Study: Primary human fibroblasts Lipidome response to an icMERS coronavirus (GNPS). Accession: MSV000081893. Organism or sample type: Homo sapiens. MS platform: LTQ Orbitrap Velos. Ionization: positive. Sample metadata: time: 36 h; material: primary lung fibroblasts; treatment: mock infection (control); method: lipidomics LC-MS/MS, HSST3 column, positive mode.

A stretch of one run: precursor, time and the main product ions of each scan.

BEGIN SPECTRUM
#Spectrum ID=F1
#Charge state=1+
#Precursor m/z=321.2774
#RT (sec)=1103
m/z | intensidade (%)
123.0753 | 4
149.1541 | 6
151.1467 | 6
195.1650 | 4
209.1758 | 100
209.9404 | 5
219.1783 | 4
223.2350 | 4
237.2199 | 4
263.2687 | 8
265.2564 | 13
279.2789 | 4
285.2968 | 7
303.2929 | 69
END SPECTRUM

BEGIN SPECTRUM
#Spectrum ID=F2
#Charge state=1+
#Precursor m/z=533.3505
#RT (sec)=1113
m/z | intensidade (%)
390.3252 | 35
391.3504 | 19
392.3420 | 77
403.2993 | 7
473.4348 | 21
475.3528 | 16
477.3191 | 10
497.5106 | 17
498.3777 | 9
501.3584 | 9
514.6973 | 14
515.4626 | 100
516.4301 | 56
524.5657 | 8
END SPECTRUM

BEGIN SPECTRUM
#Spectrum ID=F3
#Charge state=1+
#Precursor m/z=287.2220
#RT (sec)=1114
m/z | intensidade (%)
149.1800 | 28
165.1873 | 12
175.1260 | 14
177.1724 | 33
189.2144 | 17
201.1937 | 12
203.1404 | 30
215.2045 | 15
217.2399 | 28
231.2510 | 54
243.2314 | 12
245.2658 | 20
255.3058 | 14
269.2640 | 100
END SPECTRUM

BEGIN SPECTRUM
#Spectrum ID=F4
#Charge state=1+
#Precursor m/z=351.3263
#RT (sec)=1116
m/z | intensidade (%)
109.1112 | 9
123.0935 | 4
149.1129 | 4
151.1154 | 14
191.1765 | 12
219.2585 | 3
295.2133 | 5
305.3509 | 5
315.2838 | 25
333.3353 | 100
END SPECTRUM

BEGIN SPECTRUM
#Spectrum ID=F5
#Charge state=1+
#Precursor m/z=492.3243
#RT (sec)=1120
m/z | intensidade (%)
380.3842 | 9
381.2985 | 5
393.1182 | 39
393.7865 | 8
433.3730 | 9
435.3533 | 4
457.2988 | 4
475.4285 | 51
476.3588 | 100
484.2895 | 8
END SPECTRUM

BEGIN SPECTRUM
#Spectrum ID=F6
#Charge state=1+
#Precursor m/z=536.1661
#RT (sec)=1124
m/z | intensidade (%)
149.0447 | 49
167.0552 | 16
184.0731 | 10
221.0838 | 11
223.0631 | 10
225.0427 | 4
239.0941 | 6
281.0508 | 59
299.0615 | 100
326.9648 | 5
341.0175 | 9
344.9758 | 20
359.0281 | 15
415.0361 | 46
END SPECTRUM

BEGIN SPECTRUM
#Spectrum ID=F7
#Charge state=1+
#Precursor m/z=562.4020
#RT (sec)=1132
m/z | intensidade (%)
421.4515 | 6
450.4218 | 47
487.1113 | 6
488.4340 | 8
502.5443 | 10
503.7045 | 7
504.4653 | 12
518.4321 | 6
526.7874 | 9
527.4855 | 12
544.4368 | 49
545.4498 | 100
553.4445 | 18
554.2839 | 6
END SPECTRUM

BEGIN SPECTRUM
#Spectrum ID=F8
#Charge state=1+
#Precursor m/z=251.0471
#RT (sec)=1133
m/z | intensidade (%)
123.1162 | 19
149.1008 | 11
153.1873 | 6
163.1762 | 7
167.1145 | 9
175.1239 | 10
181.1004 | 7
191.1915 | 9
193.1850 | 9
205.2311 | 10
209.2084 | 8
215.2093 | 7
232.2937 | 8
233.2387 | 100
END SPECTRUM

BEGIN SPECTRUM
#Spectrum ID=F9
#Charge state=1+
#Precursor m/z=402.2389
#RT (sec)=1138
m/z | intensidade (%)
283.3163 | 6
318.2057 | 100
319.1916 | 6
325.2448 | 6
339.3317 | 6
342.3520 | 7
343.3783 | 5
347.1698 | 5
356.3823 | 6
357.2413 | 5
367.3112 | 12
383.4324 | 28
384.3336 | 67
385.2939 | 50
END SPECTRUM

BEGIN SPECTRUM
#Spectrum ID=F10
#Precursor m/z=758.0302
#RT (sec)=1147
m/z | intensidade (%)
149.0446 | 74
167.0552 | 20
184.0731 | 26
221.0838 | 35
225.0424 | 34
239.0945 | 23
281.0508 | 63
285.0092 | 19
299.0612 | 100
341.0172 | 41
344.9753 | 25
355.0690 | 34
359.0280 | 77
415.0357 | 41
END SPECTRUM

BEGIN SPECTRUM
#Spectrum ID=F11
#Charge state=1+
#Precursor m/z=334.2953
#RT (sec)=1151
m/z | intensidade (%)
83.0641 | 7
95.0520 | 6
99.0335 | 4
111.1068 | 6
113.0218 | 35
130.9872 | 100
193.0995 | 4
194.1231 | 4
211.1310 | 6
212.1823 | 5
233.1904 | 5
296.2662 | 7
316.3392 | 25
317.2810 | 11
END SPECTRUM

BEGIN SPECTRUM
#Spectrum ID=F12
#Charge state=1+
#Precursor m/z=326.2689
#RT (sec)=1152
m/z | intensidade (%)
95.0855 | 4
97.1011 | 3
109.1013 | 3
284.2946 | 100
298.3103 | 97
END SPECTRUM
